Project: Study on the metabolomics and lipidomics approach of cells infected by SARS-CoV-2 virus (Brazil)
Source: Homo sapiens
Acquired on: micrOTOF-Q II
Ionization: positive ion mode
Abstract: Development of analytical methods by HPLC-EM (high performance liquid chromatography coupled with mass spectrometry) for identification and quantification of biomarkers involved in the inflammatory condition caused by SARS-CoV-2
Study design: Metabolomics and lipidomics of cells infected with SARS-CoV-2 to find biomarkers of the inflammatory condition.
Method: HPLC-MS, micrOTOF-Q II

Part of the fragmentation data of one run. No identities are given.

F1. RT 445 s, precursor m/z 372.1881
ProductMz = 101.065, 103.036, 146.956, 147.054, 163.092, 235.109, 257.152, 267.045, 279.191, 280.148, 283.732, 297.164, 309.149, 310.162, 311.020, 312.036, 315.127, 328.924, 335.219, 347.000, 353.263, 355.155, 355.832, 355.990, 361.030, 368.148, 372.184
relative abundance = 89, 1000, 26, 87, 77, 82, 70, 89, 139, 82, 61, 61, 411, 117, 89, 77, 66, 63, 68, 94, 87, 49, 26, 56, 47, 56, 80

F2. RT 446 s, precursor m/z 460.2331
ProductMz = 102.882, 103.036, 112.095, 124.066, 132.989, 264.143, 281.135, 303.017, 310.039, 323.172, 326.056, 335.186, 344.010, 346.006, 348.103, 367.080, 367.171, 369.200, 381.182, 385.191, 397.194, 398.921, 399.221, 425.131, 443.207, 443.318, 444.236, 445.205
relative abundance = 90, 1000, 90, 92, 87, 100, 70, 100, 87, 132, 79, 117, 102, 680, 96, 83, 139, 73, 94, 94, 275, 70, 66, 92, 181, 222, 113, 104

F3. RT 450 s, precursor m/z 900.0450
ProductMz = 136.074, 258.037, 272.156, 315.094, 324.181, 325.070, 339.220, 353.197, 357.214, 358.248, 368.035, 397.053, 451.953, 470.253, 536.916, 540.027, 555.065, 556.065, 557.034, 557.175, 559.030, 574.714, 609.968, 630.044, 646.420, 698.085, 707.377, 743.052
relative abundance = 271, 241, 308, 278, 368, 286, 293, 241, 323, 301, 308, 444, 368, 248, 263, 278, 504, 248, 1000, 338, 263, 301, 256, 248, 293, 338, 256, 316

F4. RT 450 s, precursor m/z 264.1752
ProductMz = 91.060, 102.036, 103.056, 105.066, 106.067, 113.053, 115.053, 115.912, 117.063, 128.062, 165.068, 178.083, 207.919, 234.123, 258.983, 264.179
relative abundance = 355, 320, 386, 1000, 152, 218, 751, 51, 543, 183, 157, 188, 51, 41, 71, 863

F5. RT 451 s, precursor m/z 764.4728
ProductMz = 99.097, 109.072, 113.063, 116.067, 127.096, 342.065, 359.833, 402.058, 411.247, 423.297, 461.166, 514.310, 525.067, 535.808, 537.955, 556.342, 575.328, 586.358, 604.395, 606.386, 607.394, 633.813, 685.015, 718.183, 725.029, 732.435, 762.463, 764.463
relative abundance = 243, 266, 237, 894, 254, 260, 225, 243, 254, 260, 284, 225, 249, 373, 260, 225, 361, 284, 533, 899, 674, 243, 249, 260, 325, 343, 592, 1000

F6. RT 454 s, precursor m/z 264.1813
ProductMz = 102.988, 105.071, 112.023, 115.046, 132.069, 165.062, 218.112, 233.131
relative abundance = 178, 1000, 66, 202, 193, 188, 183, 146

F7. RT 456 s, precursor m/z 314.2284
ProductMz = 99.041, 99.096, 108.083, 109.089, 117.124, 133.087, 144.023, 183.023, 242.901, 255.095, 258.055, 277.156, 281.157, 289.058, 297.144, 305.140, 312.662
relative abundance = 776, 858, 511, 674, 102, 837, 817, 286, 184, 408, 633, 1000, 674, 735, 837, 653, 327

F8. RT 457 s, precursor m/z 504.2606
ProductMz = 103.036, 112.096, 133.080, 244.749, 259.125, 264.092, 271.177, 280.008, 285.104, 291.115, 296.171, 315.074, 316.081, 323.172, 324.006, 326.094, 327.076, 328.079, 335.972, 361.258, 367.189, 383.251, 384.027, 418.899, 441.200, 469.120, 488.221, 502.121
relative abundance = 1000, 101, 70, 70, 80, 68, 68, 76, 85, 97, 68, 97, 82, 205, 76, 194, 91, 144, 68, 83, 82, 76, 76, 106, 121, 76, 72, 216

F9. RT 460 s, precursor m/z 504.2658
ProductMz = 103.037, 107.087, 117.083, 131.077, 290.119, 291.127, 292.131, 295.178, 298.069, 309.060, 323.174, 326.076, 328.081, 339.204, 345.988, 347.034, 355.999, 389.978, 393.236, 409.088, 418.817, 419.988, 431.225, 441.226, 441.319, 442.213, 443.159, 487.247
relative abundance = 1000, 162, 190, 281, 217, 209, 253, 190, 130, 126, 182, 237, 178, 134, 162, 130, 150, 170, 166, 166, 174, 138, 190, 146, 126, 138, 182, 225

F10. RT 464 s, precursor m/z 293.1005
ProductMz = 91.031, 102.060, 114.059, 132.067, 160.065, 161.059, 277.228
relative abundance = 95, 186, 245, 1000, 591, 179, 128

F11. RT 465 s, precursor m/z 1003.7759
ProductMz = 101.068, 102.058, 110.073, 115.085, 120.078, 126.053, 129.102, 130.061, 132.075, 136.105, 138.060, 274.099, 298.182, 312.142, 366.139, 374.202, 410.205, 456.249, 469.748, 510.223, 528.205, 564.289, 596.798, 644.361, 657.224, 658.220, 662.356, 932.465
relative abundance = 211, 179, 373, 152, 1000, 237, 911, 214, 148, 166, 634, 264, 257, 192, 887, 166, 227, 168, 142, 170, 185, 242, 155, 144, 736, 161, 174, 152

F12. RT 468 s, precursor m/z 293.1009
ProductMz = 97.069, 97.989, 102.052, 114.052, 114.155, 115.959, 132.062, 151.974, 160.057, 276.230
relative abundance = 130, 119, 463, 218, 25, 121, 1000, 99, 297, 102

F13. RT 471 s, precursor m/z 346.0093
ProductMz = 97.070, 98.040, 99.091, 111.094, 112.097, 113.102, 113.938, 114.969, 115.979, 131.970, 133.095, 145.988, 155.995, 162.008, 198.995, 221.138, 258.030, 260.007, 283.228, 300.036, 301.017, 301.142, 302.021, 303.027, 303.324, 313.214, 327.274, 328.221
relative abundance = 135, 40, 40, 94, 335, 102, 54, 40, 38, 43, 45, 41, 42, 45, 40, 35, 40, 36, 34, 44, 56, 30, 1000, 104, 40, 32, 35, 44

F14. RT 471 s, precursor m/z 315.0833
ProductMz = 103.996, 107.046, 109.058, 132.041, 138.029, 145.096, 279.194, 289.072, 292.205, 297.020, 297.298, 298.120
relative abundance = 260, 740, 1000, 540, 620, 740, 800, 360, 220, 160, 220, 900

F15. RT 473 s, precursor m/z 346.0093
ProductMz = 70.061, 97.073, 98.073, 98.969, 99.088, 102.047, 105.080, 111.091, 112.020, 112.100, 116.981, 125.005, 127.969, 128.990, 131.009, 143.991, 145.977, 242.992, 258.033, 259.020, 273.251, 290.298, 294.227, 302.026, 303.024, 306.186, 317.047, 346.013
relative abundance = 67, 512, 83, 88, 76, 92, 72, 250, 74, 857, 101, 61, 79, 128, 97, 67, 76, 63, 479, 67, 76, 70, 61, 1000, 220, 94, 63, 295

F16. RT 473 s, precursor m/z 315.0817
ProductMz = 110.965, 136.080, 201.781, 257.073, 263.204, 267.220, 281.173, 281.730, 282.206, 283.182, 294.108, 298.276, 299.112, 313.283, 315.081
relative abundance = 58, 57, 28, 111, 61, 65, 68, 16, 23, 24, 37, 39, 60, 15, 1000

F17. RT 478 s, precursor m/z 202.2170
ProductMz = 100.109, 114.959, 128.051, 142.158, 146.153
relative abundance = 696, 65, 239, 1000, 40

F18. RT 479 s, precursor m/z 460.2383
ProductMz = 102.097, 103.036, 105.081, 112.104, 113.029, 119.052, 133.082, 135.041, 228.022, 258.033, 295.170, 296.006, 302.015, 310.181, 323.174, 339.214, 344.008, 346.005, 347.033, 357.173, 367.151, 391.153, 395.171, 397.210, 409.161, 425.133, 437.997, 443.204
relative abundance = 158, 1000, 197, 187, 227, 236, 217, 192, 217, 227, 310, 202, 448, 202, 222, 251, 207, 709, 182, 222, 236, 340, 207, 493, 739, 192, 197, 256

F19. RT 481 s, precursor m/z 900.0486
ProductMz = 97.023, 107.098, 112.044, 113.066, 126.079, 136.068, 139.051, 151.061, 161.061, 261.032, 267.170, 294.034, 366.138, 367.134, 396.044, 398.051, 399.039, 423.226, 425.294, 441.226, 451.987, 555.046, 557.047, 558.057, 565.248, 715.055, 769.307, 887.276
relative abundance = 323, 398, 323, 338, 316, 323, 376, 308, 421, 391, 496, 331, 1000, 571, 752, 459, 346, 368, 331, 316, 338, 323, 880, 331, 361, 331, 481, 323

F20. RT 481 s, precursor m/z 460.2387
ProductMz = 91.051, 97.074, 99.085, 103.040, 119.053, 131.074, 182.987, 209.108, 251.118, 285.236, 300.035, 302.009, 324.164, 326.026, 330.180, 339.202, 346.009, 365.107, 367.173, 373.207, 385.204, 397.230, 398.235, 400.315, 409.155, 415.272, 423.323, 444.243
relative abundance = 236, 343, 286, 564, 371, 300, 279, 357, 421, 428, 271, 921, 293, 257, 243, 386, 1000, 264, 336, 257, 643, 279, 322, 236, 236, 300, 314, 300

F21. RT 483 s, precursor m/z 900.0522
ProductMz = 112.016, 120.082, 121.080, 130.044, 175.034, 277.038, 283.106, 301.190, 352.065, 366.149, 371.032, 396.038, 414.923, 416.048, 420.256, 421.972, 451.957, 473.205, 482.290, 555.082, 557.040, 617.315, 660.193, 700.289, 734.351, 742.034, 743.034, 802.009
relative abundance = 390, 636, 839, 322, 339, 483, 491, 347, 754, 687, 365, 1000, 483, 407, 356, 432, 763, 331, 331, 373, 644, 356, 365, 407, 365, 381, 576, 373

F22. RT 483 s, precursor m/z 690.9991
ProductMz = 98.104, 104.103, 110.070, 112.094, 195.082, 293.077, 310.952, 316.092, 329.130, 331.221, 342.252, 346.009, 349.003, 349.162, 371.214, 442.253, 482.979, 517.303, 531.035, 551.070, 593.025, 601.042, 603.024, 608.860, 612.669, 647.021, 647.173, 649.094
relative abundance = 233, 294, 282, 479, 337, 258, 270, 307, 282, 264, 221, 564, 227, 239, 227, 239, 282, 313, 251, 270, 233, 233, 650, 251, 233, 1000, 270, 245

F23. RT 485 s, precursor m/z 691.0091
ProductMz = 112.127, 113.063, 133.056, 158.006, 263.144, 311.211, 323.988, 342.940, 345.002, 346.006, 349.014, 364.165, 374.017, 398.308, 412.013, 413.962, 451.955, 549.480, 550.712, 557.985, 573.035, 585.001, 603.021, 626.318, 647.014, 647.294, 670.511, 672.967
relative abundance = 261, 306, 217, 223, 210, 242, 242, 325, 236, 1000, 484, 210, 255, 242, 331, 287, 274, 268, 223, 223, 312, 217, 255, 255, 586, 236, 312, 255

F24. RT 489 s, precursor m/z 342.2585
ProductMz = 91.039, 92.975, 97.018, 97.941, 103.076, 104.976, 112.100, 120.855, 123.027, 133.113, 145.067, 249.155, 259.059, 283.056, 283.190, 288.219, 288.940, 300.032, 300.120, 300.946, 306.873, 315.071, 325.261, 326.247, 327.203, 340.326, 342.262
relative abundance = 63, 22, 14, 21, 65, 24, 87, 21, 62, 39, 38, 47, 41, 52, 144, 55, 81, 123, 63, 63, 14, 122, 70, 52, 76, 95, 1000

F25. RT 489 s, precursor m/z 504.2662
ProductMz = 103.030, 104.044, 105.034, 107.109, 133.094, 134.098, 279.144, 280.139, 313.175, 323.172, 328.079, 331.126, 342.240, 343.215, 346.031, 361.280, 364.132, 364.342, 367.988, 405.943, 423.293, 434.960, 441.225, 443.178, 459.963, 467.973, 471.139, 487.237
relative abundance = 1000, 183, 209, 281, 216, 261, 268, 190, 190, 222, 523, 314, 242, 288, 346, 274, 190, 242, 216, 229, 320, 242, 549, 255, 255, 281, 255, 405

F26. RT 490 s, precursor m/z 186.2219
ProductMz = 115.042, 129.921, 130.157
relative abundance = 145, 42, 1000

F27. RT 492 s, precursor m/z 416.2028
ProductMz = 95.081, 103.037, 103.134, 121.036, 125.003, 126.003, 143.181, 201.868, 246.043, 271.129, 278.027, 278.930, 279.151, 293.093, 302.069, 309.286, 324.069, 327.714, 339.263, 341.182, 356.186, 362.159, 369.039, 371.066, 396.306, 397.231, 399.211, 416.200
relative abundance = 80, 1000, 75, 80, 93, 46, 61, 84, 61, 75, 66, 50, 182, 80, 68, 73, 84, 50, 64, 59, 82, 71, 46, 43, 105, 73, 80, 134

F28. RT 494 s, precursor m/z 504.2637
ProductMz = 96.867, 103.034, 109.100, 133.066, 142.149, 273.231, 292.123, 323.286, 326.082, 328.102, 329.101, 341.166, 346.007, 372.095, 382.194, 383.220, 384.228, 390.978, 395.214, 407.916, 414.066, 414.952, 419.235, 441.214, 441.410, 460.236, 487.280, 501.805
relative abundance = 120, 1000, 186, 136, 140, 143, 124, 178, 345, 310, 116, 229, 550, 163, 128, 136, 147, 136, 132, 202, 120, 171, 202, 302, 140, 186, 155, 163

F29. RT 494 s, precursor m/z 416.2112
ProductMz = 103.037, 105.060, 106.047, 114.021, 122.091, 123.931, 126.047, 133.085, 261.163, 276.851, 279.135, 285.047, 294.109, 295.216, 297.162, 300.733, 309.245, 314.134, 318.039, 322.198, 339.274, 353.176, 353.708, 367.255, 379.240, 399.164, 412.996, 414.333
relative abundance = 1000, 211, 161, 171, 271, 101, 211, 171, 85, 85, 342, 251, 106, 201, 211, 90, 161, 246, 136, 246, 246, 814, 75, 121, 111, 121, 75, 121

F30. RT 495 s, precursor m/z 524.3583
ProductMz = 86.092, 98.982, 104.102, 105.126, 112.099, 125.004, 263.979, 267.171, 270.112, 270.962, 275.263, 313.256, 321.231, 324.117, 327.919, 346.019, 346.093, 351.016, 361.951, 367.993, 373.997, 385.263, 424.872, 435.005, 441.802, 478.948, 495.829, 506.343
relative abundance = 121, 479, 1000, 94, 147, 355, 125, 125, 113, 140, 143, 140, 143, 132, 147, 147, 128, 166, 132, 325, 113, 208, 98, 117, 98, 136, 136, 208

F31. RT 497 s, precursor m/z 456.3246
ProductMz = 100.075, 103.035, 118.071, 230.195, 262.238, 268.255, 277.219, 277.296, 301.156, 312.977, 315.840, 344.039, 356.412, 361.239, 363.226, 379.245, 400.351, 407.152, 413.379, 425.339, 427.299, 441.303, 453.664, 453.895, 454.081, 454.198, 454.390
relative abundance = 393, 495, 309, 159, 75, 383, 1000, 383, 196, 252, 290, 299, 187, 524, 393, 991, 252, 112, 215, 178, 299, 318, 65, 159, 93, 84, 196

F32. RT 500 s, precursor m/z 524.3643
ProductMz = 95.088, 104.090, 105.116, 109.088, 124.996, 128.054, 136.067, 275.259, 280.018, 293.285, 294.144, 341.298, 350.125, 368.987, 369.952, 371.299, 380.035, 385.268, 389.965, 390.969, 405.959, 411.985, 414.936, 463.214, 478.069, 507.082, 507.362, 524.368
relative abundance = 100, 196, 74, 112, 212, 88, 72, 86, 68, 68, 74, 118, 108, 78, 102, 66, 96, 136, 96, 78, 74, 74, 86, 138, 76, 76, 78, 1000

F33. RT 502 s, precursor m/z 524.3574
ProductMz = 104.110, 125.001, 134.089, 153.048, 263.020, 287.187, 317.200, 322.193, 324.015, 341.294, 350.144, 351.382, 353.886, 361.009, 363.127, 368.008, 383.857, 385.268, 409.895, 473.340, 478.003, 486.948, 495.162, 504.092, 505.308, 507.377, 517.925, 522.101
relative abundance = 1000, 512, 311, 244, 213, 293, 311, 195, 140, 579, 220, 165, 177, 183, 140, 244, 165, 159, 171, 220, 146, 152, 220, 329, 262, 159, 183, 177

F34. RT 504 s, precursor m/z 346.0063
ProductMz = 97.072, 99.082, 100.085, 109.958, 111.093, 111.980, 112.098, 113.004, 113.101, 114.971, 116.982, 130.999, 131.948, 145.984, 157.003, 198.000, 199.004, 258.019, 259.037, 260.040, 268.204, 300.029, 302.021, 303.028, 323.115, 342.714, 344.284, 346.007
relative abundance = 383, 213, 86, 63, 293, 59, 721, 59, 134, 63, 163, 68, 82, 75, 75, 70, 73, 377, 109, 64, 68, 70, 1000, 345, 82, 75, 379, 200

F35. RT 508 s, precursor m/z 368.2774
ProductMz = 91.068, 117.017, 138.005, 153.962, 264.998, 266.034, 266.995, 277.720, 279.000, 279.761, 280.006, 281.774, 281.993, 309.201, 310.955, 312.861, 321.710, 322.326, 324.010, 325.024, 325.214, 340.302, 348.278, 357.159, 363.874, 368.277
relative abundance = 24, 34, 43, 54, 278, 66, 16, 20, 53, 24, 79, 7, 85, 63, 54, 39, 24, 13, 268, 89, 19, 32, 73, 30, 23, 1000

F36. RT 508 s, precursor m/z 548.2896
ProductMz = 95.095, 103.039, 104.045, 277.015, 279.139, 290.910, 295.981, 306.149, 313.046, 337.222, 339.264, 341.191, 345.993, 348.031, 389.968, 413.286, 414.303, 415.302, 432.300, 449.399, 452.279, 476.263, 486.289, 486.989, 487.263, 495.209, 531.283, 532.379
relative abundance = 210, 1000, 225, 220, 250, 255, 305, 155, 245, 210, 255, 280, 225, 245, 175, 170, 325, 445, 375, 180, 180, 195, 160, 195, 405, 195, 335, 175

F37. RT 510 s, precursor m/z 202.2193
ProductMz = 91.057, 100.106, 104.983, 115.952, 126.005, 142.165, 143.161, 146.168, 179.999
relative abundance = 172, 167, 47, 112, 242, 1000, 335, 130, 112

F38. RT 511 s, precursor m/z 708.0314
ProductMz = 112.097, 132.059, 270.933, 300.018, 303.027, 311.081, 332.936, 346.002, 347.007, 348.016, 383.084, 387.035, 447.973, 564.929, 567.043, 569.006, 585.023, 585.987, 603.033, 645.023, 647.014, 648.013, 649.039, 678.323, 689.005, 691.018, 692.055, 692.987
relative abundance = 73, 136, 85, 82, 124, 75, 73, 381, 143, 77, 75, 71, 78, 75, 78, 71, 97, 73, 116, 184, 1000, 275, 119, 73, 117, 699, 177, 73

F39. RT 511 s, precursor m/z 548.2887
ProductMz = 103.031, 104.037, 107.104, 124.991, 147.057, 153.038, 258.122, 302.027, 308.060, 323.163, 324.070, 340.153, 346.002, 361.272, 365.195, 367.191, 369.942, 387.085, 404.903, 414.298, 426.484, 443.787, 449.978, 485.245, 486.246, 531.280, 546.411, 548.285
relative abundance = 523, 182, 227, 330, 386, 233, 222, 210, 188, 307, 239, 193, 460, 261, 244, 199, 210, 193, 210, 449, 528, 210, 216, 483, 205, 182, 216, 1000

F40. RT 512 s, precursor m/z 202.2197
ProductMz = 100.108, 142.156, 146.145, 162.104, 169.913
relative abundance = 1000, 554, 198, 174, 58

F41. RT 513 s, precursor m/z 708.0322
ProductMz = 139.083, 263.098, 281.045, 302.030, 303.016, 304.028, 337.949, 346.019, 368.999, 394.171, 419.199, 428.028, 463.025, 529.025, 567.056, 573.002, 575.025, 603.033, 623.230, 642.081, 646.008, 647.026, 648.010, 649.007, 689.014, 691.015, 692.031, 705.555
relative abundance = 100, 102, 106, 85, 94, 152, 98, 285, 94, 85, 98, 85, 85, 91, 125, 100, 152, 198, 116, 85, 187, 1000, 297, 146, 127, 867, 289, 156

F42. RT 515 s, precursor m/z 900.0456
ProductMz = 124.992, 141.029, 259.988, 303.121, 308.053, 311.162, 316.927, 321.000, 324.061, 370.034, 375.046, 396.055, 397.040, 398.046, 423.973, 431.380, 533.066, 555.056, 556.054, 559.026, 564.823, 579.153, 655.046, 685.019, 698.071, 743.034, 838.832, 844.045
relative abundance = 273, 410, 299, 359, 282, 376, 316, 325, 607, 316, 308, 487, 419, 1000, 547, 291, 291, 684, 333, 444, 273, 342, 299, 282, 402, 308, 436, 291

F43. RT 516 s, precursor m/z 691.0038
ProductMz = 112.125, 126.018, 132.067, 147.004, 155.008, 264.987, 302.018, 306.215, 315.035, 342.932, 346.014, 347.005, 349.017, 367.004, 367.987, 381.984, 389.997, 435.066, 438.424, 464.293, 549.504, 579.927, 594.034, 603.025, 645.022, 647.032, 650.037, 664.340
relative abundance = 288, 258, 251, 350, 411, 344, 613, 288, 294, 276, 926, 442, 221, 227, 417, 301, 239, 313, 227, 227, 558, 319, 264, 337, 552, 1000, 294, 227

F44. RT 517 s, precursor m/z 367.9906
ProductMz = 90.089, 125.997, 130.066, 209.789, 251.945, 264.772, 264.993, 265.249, 266.118, 278.982, 281.975, 282.995, 284.083, 289.975, 291.087, 295.987, 300.015, 306.200, 322.265, 322.341, 324.005, 343.358, 343.970, 350.105, 350.298, 366.347
relative abundance = 144, 138, 154, 82, 133, 31, 749, 62, 77, 128, 226, 246, 251, 46, 46, 241, 41, 138, 87, 82, 1000, 118, 51, 82, 174, 113

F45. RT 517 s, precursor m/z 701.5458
ProductMz = 121.093, 184.140, 293.250, 295.131, 315.159, 316.117, 345.996, 355.910, 380.972, 383.319, 386.097, 406.930, 419.224, 506.302, 521.979, 524.019, 561.383, 565.141, 572.997, 589.812, 602.061, 620.387, 630.986, 640.126, 660.058, 681.419, 687.180, 701.543
relative abundance = 108, 121, 127, 84, 111, 140, 116, 108, 84, 113, 92, 87, 103, 87, 87, 140, 106, 98, 135, 98, 179, 132, 92, 103, 92, 90, 106, 1000

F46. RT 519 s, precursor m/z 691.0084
ProductMz = 99.056, 107.082, 112.027, 124.990, 302.013, 315.090, 340.943, 341.959, 346.009, 346.955, 352.949, 359.109, 361.955, 396.028, 448.169, 464.873, 495.939, 541.345, 549.028, 549.484, 550.466, 581.980, 595.367, 603.033, 604.032, 608.967, 647.037, 648.010
relative abundance = 304, 240, 240, 247, 329, 260, 304, 285, 1000, 297, 291, 247, 291, 684, 234, 234, 247, 234, 260, 456, 557, 310, 240, 399, 411, 304, 316, 494

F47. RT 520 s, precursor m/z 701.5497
ProductMz = 98.983, 112.111, 115.073, 120.078, 126.097, 268.205, 324.005, 325.696, 333.161, 337.187, 346.011, 382.005, 382.879, 387.030, 397.366, 414.992, 421.917, 439.181, 446.925, 447.993, 457.025, 557.356, 559.404, 589.480, 602.061, 606.081, 683.563, 701.557
relative abundance = 142, 114, 142, 114, 139, 154, 105, 154, 126, 135, 229, 139, 126, 133, 108, 114, 105, 135, 175, 105, 114, 126, 108, 148, 108, 108, 108, 1000

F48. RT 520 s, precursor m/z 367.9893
ProductMz = 97.057, 107.082, 112.928, 121.109, 125.001, 129.077, 138.901, 158.948, 236.192, 264.984, 265.801, 265.985, 272.189, 278.000, 280.014, 281.020, 282.002, 295.218, 309.231, 313.113, 322.161, 323.999, 326.010, 331.183, 331.654, 349.017, 351.247, 353.226
relative abundance = 196, 167, 225, 146, 150, 129, 71, 96, 50, 383, 50, 108, 62, 150, 629, 146, 354, 100, 167, 54, 75, 1000, 104, 92, 79, 158, 238, 67

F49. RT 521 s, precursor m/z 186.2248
ProductMz = 65.027, 101.964, 128.139, 130.161, 131.035, 186.223
relative abundance = 88, 117, 158, 1000, 41, 223

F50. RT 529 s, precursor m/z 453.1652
ProductMz = 113.990, 204.113, 244.848, 303.007, 305.722, 322.162, 327.068, 334.167, 340.278, 343.202, 355.231, 409.499, 415.322, 417.174, 426.157, 429.082
relative abundance = 810, 357, 405, 1000, 667, 286, 381, 190, 762, 762, 738, 381, 810, 572, 143, 881

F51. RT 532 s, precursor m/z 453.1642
ProductMz = 121.064, 130.086, 131.083, 259.032, 267.719, 268.903, 309.206, 312.201, 313.266, 332.060, 336.812, 344.311, 374.392, 391.265, 391.765, 395.132, 406.125, 410.300, 414.858, 449.779, 450.721, 451.152, 451.412
relative abundance = 902, 686, 843, 1000, 451, 412, 490, 627, 588, 686, 235, 333, 118, 431, 118, 686, 686, 529, 941, 255, 157, 647, 980
